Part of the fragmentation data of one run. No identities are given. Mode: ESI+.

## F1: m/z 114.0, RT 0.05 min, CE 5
72.9:83 114.0:100

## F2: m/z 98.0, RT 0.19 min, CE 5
64.5:92 78.9:57 83.0:69 84.7:80 87.3:100

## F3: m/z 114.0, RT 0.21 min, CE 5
59.1:100 79.2:84 96.1:50 97.0:39 114.0:60

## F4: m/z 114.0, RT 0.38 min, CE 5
97.0:49 104.2:33 114.0:100

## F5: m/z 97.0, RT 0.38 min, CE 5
54.7:100 65.5:65

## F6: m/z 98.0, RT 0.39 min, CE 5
62.4:100

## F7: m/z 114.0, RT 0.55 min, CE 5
50.3:38 55.2:81 72.9:26 73.3:38 108.9:31 114.0:100

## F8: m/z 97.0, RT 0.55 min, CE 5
82.4:100 83.1:74

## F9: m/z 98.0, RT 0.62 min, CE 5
54.3:100 74.5:70 86.1:63 92.3:89 98.1:100

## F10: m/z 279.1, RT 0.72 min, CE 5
114.5:8 160.9:8 188.6:11 198.5:7 201.0:57 202.0:12 217.7:7 220.3:10 279.1:100 279.1:24

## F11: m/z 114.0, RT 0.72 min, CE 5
112.9:100

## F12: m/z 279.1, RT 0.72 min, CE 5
90.4:4 129.1:7 201.0:11 241.9:2 262.2:2 279.1:100

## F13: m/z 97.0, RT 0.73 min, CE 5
59.0:100 76.7:56

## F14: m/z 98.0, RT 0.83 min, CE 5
55.0:100 73.4:70

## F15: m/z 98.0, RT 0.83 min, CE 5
51.4:100

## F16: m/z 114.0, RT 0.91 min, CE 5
81.2:100 114.0:86 114.1:86

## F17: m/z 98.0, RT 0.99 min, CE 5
55.2:100

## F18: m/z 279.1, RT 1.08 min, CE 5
61.8:5 117.8:5 168.0:5 174.4:4 182.3:5 183.0:5 201.0:30 225.3:5 254.3:6 279.1:100

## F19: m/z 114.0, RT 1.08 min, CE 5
67.0:100 72.9:34 81.5:19 114.0:78

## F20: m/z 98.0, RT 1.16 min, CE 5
73.7:44 92.0:100

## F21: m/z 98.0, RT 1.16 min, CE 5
71.3:100

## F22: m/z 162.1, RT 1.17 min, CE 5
90.3:11 94.3:11 96.6:7 102.1:8 103.0:16 120.4:9 128.0:7 147.1:13 158.4:6 162.1:100

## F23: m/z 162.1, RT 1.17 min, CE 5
85.0:6 102.0:10 125.7:8 147.8:7 162.1:100 162.1:9

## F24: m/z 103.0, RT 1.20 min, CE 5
64.5:100

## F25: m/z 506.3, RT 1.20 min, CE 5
179.7:9 184.1:64 218.9:23 345.2:49 348.8:8 349.0:9 354.8:13 368.9:10 467.9:9 506.3:100

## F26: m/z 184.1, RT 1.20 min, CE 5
102.0:70 121.1:85 125.0:100 126.0:46 137.0:52 184.1:43

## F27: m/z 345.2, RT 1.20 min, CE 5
125.0:26 170.0:21 184.1:100 188.1:31 235.9:33 273.4:40 276.8:34 286.1:26 290.4:37 345.2:49

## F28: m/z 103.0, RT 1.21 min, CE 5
85.0:100

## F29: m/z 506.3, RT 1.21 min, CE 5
52.1:7 125.0:77 184.1:100 185.1:5 297.2:7 345.2:91 346.2:28 397.3:15 506.3:77 506.3:53

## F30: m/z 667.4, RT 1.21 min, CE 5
95.0:38 125.0:40 147.8:69 184.1:56 345.2:80 506.3:100 532.6:40 609.8:58 667.4:54 667.4:98

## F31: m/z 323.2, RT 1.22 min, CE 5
60.1:5 102.1:10 103.0:4 162.1:100 162.2:3 162.5:5 163.1:13 235.3:4 256.5:5 323.2:3

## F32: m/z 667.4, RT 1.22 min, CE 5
238.3:41 345.2:18 345.2:100 365.3:20 472.0:21 506.3:68 506.3:37 507.3:26 508.3:19 667.4:94

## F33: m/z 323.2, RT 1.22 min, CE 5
103.0:5 118.5:8 162.1:100 163.1:22 177.0:5 213.8:6 222.9:5 226.5:7 290.6:9 323.2:11

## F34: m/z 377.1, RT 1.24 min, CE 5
66.9:65 69.0:51 180.1:100 250.7:41 281.8:35 286.6:68 306.2:35 307.2:59 315.7:84 337.2:41

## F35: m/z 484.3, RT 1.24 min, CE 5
162.1:100 204.5:18 273.7:21 299.9:19 323.2:70 329.1:17 334.8:18 342.0:27 360.4:20 446.7:18

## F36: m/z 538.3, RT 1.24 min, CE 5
181.4:49 274.1:100 350.1:56 376.1:86 377.1:48 378.1:98 383.8:47 496.6:47 507.3:84 538.2:67

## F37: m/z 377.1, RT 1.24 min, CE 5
174.0:100 218.0:56 219.0:31 219.0:38 239.1:69 256.9:46 274.1:81 276.1:38 304.8:33

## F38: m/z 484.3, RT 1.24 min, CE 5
103.0:31 162.1:100 224.1:17 323.2:52 323.4:46 324.0:19 377.8:14 416.0:36 484.3:27

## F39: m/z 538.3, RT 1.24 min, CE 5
53.3:36 120.6:22 192.3:32 257.5:23 376.1:57 377.1:28 377.1:61 393.6:81 428.7:100 507.8:78

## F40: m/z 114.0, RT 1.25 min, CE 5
55.9:27 56.2:85 65.7:26 72.9:16 75.5:26 81.2:20 114.0:100

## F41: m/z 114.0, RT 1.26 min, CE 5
52.6:20 69.3:17 72.9:17 96.9:33 99.5:100 114.0:55

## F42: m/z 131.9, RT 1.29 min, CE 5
53.3:81 62.6:44 80.3:44 100.5:66 109.8:100 110.5:42 114.0:94 117.9:67 131.9:72

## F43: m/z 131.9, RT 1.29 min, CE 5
59.8:40 77.3:100 90.9:35

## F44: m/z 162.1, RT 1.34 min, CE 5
59.5:1 60.1:2 85.0:1 85.0:3 102.1:6 103.0:17 103.1:1 136.8:1 162.0:1 162.1:100

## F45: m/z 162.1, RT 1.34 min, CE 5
60.1:2 85.0:3 102.1:5 103.0:8 104.0:2 104.0:4 133.1:1 149.1:2 162.1:100 162.5:1

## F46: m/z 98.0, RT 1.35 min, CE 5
54.4:38 75.5:44 85.0:100 86.1:30

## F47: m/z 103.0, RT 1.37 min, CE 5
50.0:50 50.7:78 79.6:100 97.3:50

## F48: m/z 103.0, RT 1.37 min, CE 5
62.4:100 96.2:60

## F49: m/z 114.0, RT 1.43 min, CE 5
72.9:100 83.0:79 105.3:71 114.0:88 114.1:66

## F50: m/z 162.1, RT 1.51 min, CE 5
51.4:3 57.4:11 60.1:6 85.0:11 100.0:4 100.0:3 111.0:4 136.1:4 162.1:100 162.4:4

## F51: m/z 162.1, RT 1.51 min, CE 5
60.1:9 102.1:6 103.0:13 117.1:9 141.2:13 161.9:6 162.1:100 162.3:4

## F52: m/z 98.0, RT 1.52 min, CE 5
58.5:100

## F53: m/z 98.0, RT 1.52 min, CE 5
53.1:100

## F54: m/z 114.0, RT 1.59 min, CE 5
52.1:41 71.5:92 71.6:38 72.9:82 75.4:36 75.4:49 94.8:49 114.0:100

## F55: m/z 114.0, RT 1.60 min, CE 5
72.9:29 74.4:33 105.0:46 108.1:20 114.0:100

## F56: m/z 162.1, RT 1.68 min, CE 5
102.7:6 103.0:3 103.0:7 105.9:5 117.0:3 135.4:3 156.8:2 158.8:2 162.1:100

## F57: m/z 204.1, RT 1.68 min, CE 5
81.7:54 84.9:51 85.0:100 103.2:42 144.1:45 145.3:36 145.9:39 185.9:46 188.3:94 204.1:39

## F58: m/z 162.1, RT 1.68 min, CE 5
85.0:19 102.5:9 103.0:18 116.0:11 162.1:100 162.1:48

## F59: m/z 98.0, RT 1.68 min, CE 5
67.7:68 72.1:64 78.9:86 79.6:68 91.3:100

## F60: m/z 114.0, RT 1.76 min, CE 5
67.2:87 75.9:67 88.3:58 114.0:100 114.0:91

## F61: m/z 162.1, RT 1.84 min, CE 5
54.8:32 90.0:12 103.0:31 147.2:18 162.1:100 162.1:50

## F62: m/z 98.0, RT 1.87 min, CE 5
50.5:88 51.5:56 58.3:88 62.4:100 70.6:53

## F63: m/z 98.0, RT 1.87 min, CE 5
87.1:100

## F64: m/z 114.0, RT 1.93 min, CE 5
51.7:32 52.2:34 72.9:41 78.7:25 108.1:33 108.7:100 109.4:46 114.0:38

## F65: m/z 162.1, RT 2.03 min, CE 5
74.2:84 101.0:76 103.4:44 119.4:68 137.9:65 151.5:100 156.6:44 162.1:53

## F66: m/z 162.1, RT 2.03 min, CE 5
85.0:16 122.2:22 162.1:100

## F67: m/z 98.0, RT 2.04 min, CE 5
60.4:100 70.8:50 98.0:53

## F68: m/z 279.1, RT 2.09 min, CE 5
81.0:9 83.3:15 93.7:8 165.7:6 166.6:8 177.6:6 188.0:7 201.0:43 264.5:18 279.1:100

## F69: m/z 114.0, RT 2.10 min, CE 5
91.5:100

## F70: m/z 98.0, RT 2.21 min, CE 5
69.0:100

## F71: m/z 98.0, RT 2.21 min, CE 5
50.3:100 92.2:82

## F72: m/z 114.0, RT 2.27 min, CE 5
56.0:91 73.2:100

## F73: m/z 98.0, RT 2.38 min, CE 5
94.2:69 95.5:100

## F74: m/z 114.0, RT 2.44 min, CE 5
73.0:49 107.7:100

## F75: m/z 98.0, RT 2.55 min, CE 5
53.1:100 70.9:27

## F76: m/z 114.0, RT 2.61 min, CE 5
54.3:83 82.1:74 114.0:100

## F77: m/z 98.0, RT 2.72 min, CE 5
58.8:100

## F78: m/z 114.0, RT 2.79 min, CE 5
53.7:59 61.2:47 64.5:84 72.9:69 77.0:100 81.1:78 97.2:84 108.0:50 114.0:88

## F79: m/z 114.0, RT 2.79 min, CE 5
72.9:100 77.0:78

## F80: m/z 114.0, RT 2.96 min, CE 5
75.3:38 102.5:100

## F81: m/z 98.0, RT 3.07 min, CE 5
65.4:100 85.8:36 93.7:45

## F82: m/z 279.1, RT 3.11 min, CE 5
53.0:14 62.5:5 88.6:5 153.0:6 169.7:11 201.0:5 201.0:40 203.0:8 218.0:4 279.1:100

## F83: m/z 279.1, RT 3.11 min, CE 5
50.2:10 138.6:5 151.1:4 152.6:7 154.1:8 201.0:88 216.9:11 222.6:4 279.1:100

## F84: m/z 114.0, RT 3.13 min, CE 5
50.1:51 67.5:32 87.1:61 114.0:100

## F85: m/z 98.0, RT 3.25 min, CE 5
67.7:56 68.5:100 98.0:58

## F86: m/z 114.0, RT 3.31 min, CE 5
114.0:100

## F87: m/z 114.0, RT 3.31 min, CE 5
57.9:100 62.4:84

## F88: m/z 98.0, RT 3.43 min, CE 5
54.1:69 54.8:100 57.1:64 68.1:45 75.3:48

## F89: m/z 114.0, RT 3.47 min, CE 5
52.9:100 53.8:88 72.9:94

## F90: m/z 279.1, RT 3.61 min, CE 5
121.6:11 162.9:3 173.0:21 189.8:4 201.0:14 201.0:19 228.5:4 269.8:6 275.6:4 279.1:100

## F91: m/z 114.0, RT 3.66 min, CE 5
83.6:100 86.0:58 104.5:77 110.5:65 111.6:52

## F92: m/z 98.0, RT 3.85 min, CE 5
67.7:100

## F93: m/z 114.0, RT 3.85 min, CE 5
114.1:100

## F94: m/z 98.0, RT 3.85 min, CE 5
51.3:100

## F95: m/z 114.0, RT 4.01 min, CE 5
68.5:67 72.9:48 92.4:54 96.7:38 114.0:100

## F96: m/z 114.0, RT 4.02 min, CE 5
69.6:100 108.1:100

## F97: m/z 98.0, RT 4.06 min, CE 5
66.1:100 70.6:94

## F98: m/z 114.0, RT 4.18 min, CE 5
53.2:51 64.4:24 71.4:36 83.7:100 86.5:27 87.6:41 97.0:32 103.0:44 103.6:47 114.0:27

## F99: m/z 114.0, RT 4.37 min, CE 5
64.3:74 67.5:67 70.7:94 78.5:82 114.0:100

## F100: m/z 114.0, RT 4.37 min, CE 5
85.1:46 89.0:54 93.8:41 96.1:100 114.0:46

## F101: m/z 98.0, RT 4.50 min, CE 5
69.0:100 70.4:76

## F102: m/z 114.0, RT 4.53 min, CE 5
63.4:25 70.0:13 72.9:100 81.4:12 84.7:15 89.6:21 92.3:30 110.1:15

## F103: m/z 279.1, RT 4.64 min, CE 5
129.6:4 151.2:3 173.1:3 201.0:29 202.0:5 211.0:4 224.7:3 259.7:6 279.1:100 279.3:3

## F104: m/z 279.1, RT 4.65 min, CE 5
166.9:7 167.9:5 173.0:6 201.0:25 207.1:4 214.3:4 225.9:6 261.9:9 266.3:4 279.1:100

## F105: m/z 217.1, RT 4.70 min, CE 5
117.8:83 136.3:70 139.0:57 191.1:92 195.2:40 201.7:64 203.5:38 206.4:66 217.1:100 217.4:62

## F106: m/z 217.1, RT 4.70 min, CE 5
102.2:69 115.0:100 136.9:80 149.1:62 177.6:87 217.1:73

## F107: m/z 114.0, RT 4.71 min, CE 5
69.8:34 72.9:98 74.2:32 75.8:47 89.6:100 93.4:93 97.4:46 114.0:34

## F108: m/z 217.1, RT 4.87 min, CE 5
63.5:24 125.7:13 136.9:20 151.6:18 154.4:24 165.0:15 170.2:15 173.8:35 209.6:20 217.1:100

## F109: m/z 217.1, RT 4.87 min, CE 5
113.0:46 128.7:30 217.1:100 217.2:27

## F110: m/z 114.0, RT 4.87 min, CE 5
52.7:20 67.5:68 114.0:100

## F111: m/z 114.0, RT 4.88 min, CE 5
72.0:100

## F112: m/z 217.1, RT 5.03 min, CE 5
113.0:37 124.1:29 130.4:51 147.8:40 154.8:49 158.6:40 189.8:85 207.5:38 213.4:42 217.1:100

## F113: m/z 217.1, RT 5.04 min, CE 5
69.7:5 72.4:6 100.3:4 113.0:7 138.2:4 185.0:5 201.0:7 217.1:100

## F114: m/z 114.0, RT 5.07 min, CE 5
84.1:32 89.4:34 95.8:47 110.0:100 114.0:56 114.0:60

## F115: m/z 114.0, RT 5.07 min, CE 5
52.3:100

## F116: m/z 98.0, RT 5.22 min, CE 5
74.6:100 92.1:70

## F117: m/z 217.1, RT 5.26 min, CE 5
55.8:100 95.7:23 108.3:13 113.9:14 118.9:21 159.1:15 166.8:15 173.0:15 214.9:31

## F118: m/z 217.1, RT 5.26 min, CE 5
178.9:20 217.1:100 217.1:64

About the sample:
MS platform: Waters SYNAPT G2-S
